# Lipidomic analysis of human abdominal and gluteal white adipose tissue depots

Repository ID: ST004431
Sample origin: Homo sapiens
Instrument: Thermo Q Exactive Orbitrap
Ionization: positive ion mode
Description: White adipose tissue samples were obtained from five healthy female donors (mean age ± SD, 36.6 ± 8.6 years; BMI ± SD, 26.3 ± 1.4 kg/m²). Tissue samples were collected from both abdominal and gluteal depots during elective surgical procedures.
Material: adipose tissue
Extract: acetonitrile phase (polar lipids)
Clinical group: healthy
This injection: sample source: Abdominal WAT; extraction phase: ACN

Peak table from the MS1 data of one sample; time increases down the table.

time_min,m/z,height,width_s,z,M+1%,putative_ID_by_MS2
9.82,760.6293,3.4e6,11,1,49,
9.82,793.5450,2.1e6,13,1,40,
9.82,872.5391,2.0e6,13,1,52,
9.82,820.5254,1.4e6,11,1,53,
9.82,741.5305,1.4e6,11,1,46,
9.82,765.0551,1.1e6,11,-,-,
9.82,770.5109,8.4e5,13,1,46,C43H74NNaO7P+
9.82,748.5282,8.2e5,16,1,60,C43H75NO7P+
9.82,737.6413,7.4e5,13,-,-,
9.82,740.0462,7.1e5,11,-,-,
9.82,779.5434,6.5e5,11,2,92,
9.82,726.0586,6.3e5,11,-,-,
9.86,722.5129,2.6e6,14,1,51,C41H73NO7P+
9.95,729.5922,3.3e6,16,1,44,SM 36:2;O2; C41H81N2O6P [M+H]+
9.95,558.4872,7.9e5,8,-,-,
9.95,816.5926,7.2e5,14,1,59,
9.95,536.5043,7.0e5,11,1,39,C34H65NO3 [M+H]+
10.00,784.5844,7.9e7,16,1,48,
10.00,806.5666,1.2e7,16,1,50,
10.00,790.5754,3.3e6,14,1,49,PC O-38:7; C46H80NO7P [M+H]+
10.00,874.5549,1.4e6,14,1,48,
10.00,728.5630,6.8e5,24,-,-,C41H78NO7P [M+H]+
10.00,822.5415,6.1e5,11,-,-,
10.00,753.0547,6.0e5,14,2,90,
10.00,812.5557,5.4e5,11,1,49,
10.00,751.5728,5.3e5,14,1,40,C41H81N2O6P [M+Na]+
10.04,758.5706,3.8e8,16,1,47,C42H81NO8P+
10.04,780.5514,5.5e7,14,1,46,C42H80NNaO8P+
10.04,848.5389,6.2e6,14,1,48,
10.04,781.0527,3.7e6,14,1,20,
10.04,796.5249,3.2e6,14,1,44,C42H80KNO8P+
10.04,865.5292,1.7e6,14,1,47,
10.04,769.5613,1.4e6,14,2,92,
10.04,794.0610,1.3e6,14,1,31,
10.04,838.5097,7.6e5,16,1,59,
10.09,740.5243,6.2e6,14,1,45,C41H75NO8P+
10.09,814.5592,2.4e6,14,1,52,
10.09,766.5379,1.7e6,16,1,77,C43H77NO8P+
10.09,916.5273,1.1e6,16,1,45,
10.09,758.6281,9.4e5,22,1,59,
10.09,698.5122,6.6e5,14,1,43,C39H73NO7P+
10.09,690.5079,6.5e5,14,1,34,
10.13,762.5054,6.5e5,11,1,43,
10.18,717.5912,9.1e5,16,1,45,SM 35:1;O2; C40H81N2O6P [M+H]+
10.18,998.2888,7.0e5,11,-,-,
10.18,818.6057,6.7e5,30,-,-,
10.18,1000.2887,6.1e5,11,-,-,
10.32,810.5998,3.8e6,22,1,47,
10.32,742.5395,2.0e6,24,1,43,C39H78NNaO8P+
10.32,774.5444,8.1e5,16,1,34,C45H77NO7P+
10.36,716.5241,4.8e6,14,1,43,C39H74NO8P [M+H]+
10.36,748.5293,3.5e6,11,1,41,
10.36,738.5062,6.7e5,14,1,38,
10.41,753.6149,1.3e8,13,1,45,
10.41,766.5749,4.8e7,16,1,51,C44H81NO7P+
10.41,775.5955,1.7e7,13,1,43,
10.41,792.5906,1.1e7,16,1,51,C46H83NO7P+
10.41,752.6088,8.7e6,16,-,-,
10.41,788.5567,7.1e6,13,1,47,
10.41,705.5916,6.6e6,16,1,40,
10.41,843.5834,1.9e6,13,1,46,
10.41,814.5724,1.7e6,13,-,-,
10.41,774.5902,1.5e6,16,-,-,
10.41,727.5733,1.0e6,13,1,43,C39H81N2O6P [M+Na]+
10.41,509.5049,6.7e5,14,1,35,
10.45,690.5442,2.4e6,16,1,42,C38H77NO7P+
10.45,840.5751,7.3e5,16,1,50,
10.45,768.5511,5.9e5,16,-,-,
10.50,716.5599,7.9e6,19,1,43,PC O-32:2; C40H78NO7P [M+H]+
10.50,746.5711,6.5e6,16,1,44,
10.50,720.5551,4.2e6,16,1,41,C39H79NO8P+
10.50,738.5424,9.8e5,16,1,43,
10.50,425.4109,7.1e5,14,1,26,
10.54,796.5847,1.8e6,16,1,54,C45H83NO8P+
10.54,490.4264,1.7e6,16,1,32,alpha-TOCHOPHERYL ACETATE; C31H52O3 [M+NH4]+
10.54,518.4578,7.4e5,16,1,37,
10.59,717.5919,2.0e6,16,1,41,SM 35:1;O2; C40H81N2O6P [M+H]+
10.59,816.5854,9.7e5,16,1,46,
10.63,794.6055,7.6e6,19,1,50,PC O-38:5; C46H84NO7P [M+H]+
10.63,766.5401,1.5e6,11,1,49,
10.68,774.2533,1.1e6,11,1,76,
10.72,742.5755,1.0e8,16,1,47,
10.72,768.5901,2.9e7,19,1,48,C44H82NO7P [M+H]+
10.72,764.5554,1.0e7,16,1,45,C42H80NO7P [M+Na]+
10.72,750.5440,9.8e6,16,1,49,C43H77NO7P+
10.72,772.5274,1.3e6,16,1,45,
10.72,711.5672,9.5e5,13,1,50,
10.72,832.5441,6.7e5,16,1,54,
10.72,692.5593,6.7e5,19,1,54,
10.77,663.4550,1.6e8,13,1,46,Tris(2;4-di-tert-butylphenyl)phosphate; C42H63O4P [M+H]+
10.77,680.4812,1.1e8,13,1,46,
10.77,708.5123,6.3e7,13,1,48,
10.77,685.4362,5.2e7,13,1,45,
10.77,724.5287,3.3e7,11,1,46,C41H75NO7P+
10.77,790.5601,2.1e7,13,1,46,
10.77,694.4966,7.3e6,13,1,43,
10.77,723.5107,4.6e6,13,-,-,
10.77,746.5106,4.1e6,11,1,44,
10.77,812.5420,3.7e6,13,1,44,
10.77,726.4631,2.9e6,13,1,44,
10.77,572.4892,2.1e6,16,1,40,TG 30:0; C33H62O6 [M+NH4]+
10.77,718.5735,2.0e6,21,1,44,PC O-32:1; C40H80NO7P [M+H]+
10.77,577.4447,1.7e6,16,1,39,
10.77,768.4950,1.3e6,13,1,46,
10.77,722.5298,1.0e6,13,-,-,
10.77,736.5444,9.8e5,13,1,65,
10.77,731.4929,6.8e5,13,-,-,
10.77,753.5425,6.2e5,16,-,-,
10.77,600.5210,5.3e5,19,-,-,
10.81,701.4104,1.4e7,13,1,48,
10.81,772.5848,6.1e6,16,1,47,C43H83NO8P+
10.81,610.1852,5.5e6,14,1,57,
10.81,674.5129,1.2e6,11,1,41,
10.81,780.5905,1.1e6,19,1,63,C45H82NO7P [M+H]+
10.81,834.5237,1.0e6,16,1,82,
10.81,721.5080,7.5e5,13,-,-,
10.81,607.3906,6.4e5,13,-,-,
10.81,668.6196,5.4e5,16,1,36,
10.86,834.6014,3.7e6,16,1,50,PC 40:6; C48H84NO8P [M+H]+
10.90,770.6051,1.1e7,19,1,49,
10.99,726.5439,5.6e6,14,1,46,C41H76NO7P [M+H]+
10.99,748.5250,8.2e5,16,1,47,
11.03,744.5905,2.5e7,16,1,44,
11.03,722.5100,3.5e6,13,-,-,C39H74NNaO7P+
11.08,700.5285,2.2e7,13,1,44,C39H75NO7P+
11.08,756.5913,2.6e6,16,1,49,C43H83NO7P+
11.17,782.5675,4.4e7,16,1,49,C42H82NNaO8P+
11.17,783.0692,3.0e6,14,1,24,
11.17,798.5411,2.2e6,16,1,48,
11.17,867.5458,1.3e6,16,1,51,
11.17,792.5547,1.3e6,11,1,43,
11.17,738.5445,1.3e6,16,1,53,
11.17,795.5736,1.2e6,16,2,80,
11.17,760.6444,1.1e6,19,-,-,
11.17,771.5753,1.1e6,14,2,88,
11.17,918.5421,9.2e5,16,1,48,
11.17,730.5754,8.4e5,19,1,38,
11.17,760.4940,8.1e5,16,-,-,
11.21,760.5866,3.1e8,16,1,46,C42H82NO8P [M+H]+
11.21,850.5550,5.8e6,16,1,49,
11.21,807.5753,1.2e6,16,2,92,
11.21,840.5261,7.2e5,16,1,61,
11.21,770.0620,5.6e5,13,1,19,
11.26,810.6013,5.9e7,16,1,53,PC 38:4; C46H84NO8P [M+H]+
11.26,734.5712,4.3e7,19,1,45,
11.26,832.5833,7.7e6,16,1,52,
11.26,532.4407,5.6e6,14,1,35,
11.26,756.5533,5.3e6,19,1,46,
11.26,836.6168,2.4e6,19,1,59,
11.26,515.4139,2.4e6,14,-,-,
11.26,900.5719,9.2e5,16,1,52,
11.26,772.5235,6.8e5,14,-,-,
11.26,824.5378,6.6e5,14,1,40,
11.30,537.3959,9.7e6,16,1,34,
11.30,750.5451,2.9e6,14,1,45,
11.30,560.4719,1.8e6,16,1,42,
11.30,553.3701,1.4e6,16,1,33,
11.35,538.5204,1.7e6,13,1,36,
11.35,560.5023,1.5e6,13,1,34,
11.35,520.5095,5.6e5,13,1,38,
11.40,731.6078,1.1e7,19,1,45,SM 36:1;O2; C41H83N2O6P [M+H]+
11.40,744.5552,2.9e6,13,1,46,
11.40,753.5887,1.0e6,16,1,47,C41H83N2NaO6P+
11.44,746.5693,1.2e6,22,1,52,
11.44,714.5452,9.5e5,16,1,54,C40H77NO7P+
11.48,718.5397,7.5e6,13,1,42,C39H77NO8P+
11.48,757.6239,2.4e6,16,1,49,C43H86N2O6P+
11.48,738.5444,1.5e6,13,1,56,C42H77NO7P+
11.48,786.5419,1.2e6,16,1,41,
11.48,740.5221,1.2e6,13,1,45,
11.48,818.6066,5.3e5,16,1,49,
11.53,786.6021,1.9e8,16,1,49,C44H85NO8P+
11.53,808.5831,2.9e7,16,1,51,
11.53,768.5559,1.6e7,13,1,48,
11.53,876.5707,3.4e6,16,1,52,
11.53,790.5347,2.3e6,13,1,45,
11.53,824.5583,1.6e6,13,1,46,C44H84KNO8P+
11.53,809.0841,1.4e6,11,1,24,
11.53,812.5178,8.0e5,13,1,50,
11.53,893.5628,7.8e5,16,1,55,
11.53,944.5597,5.8e5,16,1,46,
11.53,797.5906,5.7e5,16,2,72,
11.62,748.5866,2.4e6,19,1,46,PC 33:0; C41H82NO8P [M+H]+
11.71,752.5603,1.7e6,16,1,47,
11.80,744.5567,8.3e6,13,1,45,C41H78NO8P [M+H]+
11.80,776.5600,2.2e6,13,1,50,
11.80,766.5370,1.4e6,13,1,46,C41H78NNaO8P+
11.80,714.5450,9.5e5,16,1,53,C40H77NO7P+
11.80,848.2730,8.0e5,11,1,71,
11.80,788.5197,5.6e5,13,1,49,
11.84,834.5988,8.7e5,19,1,51,
11.88,812.6169,9.2e6,19,1,48,PC 38:3; C46H86NO8P [M+H]+
11.88,766.5734,3.7e6,21,1,48,C44H81NO7P+
11.93,744.5914,3.5e7,19,1,47,
11.93,684.2045,1.0e7,13,1,65,
11.93,537.5366,9.2e6,16,1,38,
11.93,794.6066,5.5e6,19,1,50,C46H84NO7P [M+H]+
11.93,559.5185,5.4e6,13,1,38,
11.93,582.5944,1.8e6,16,1,36,
11.97,774.6013,3.3e6,21,1,51,
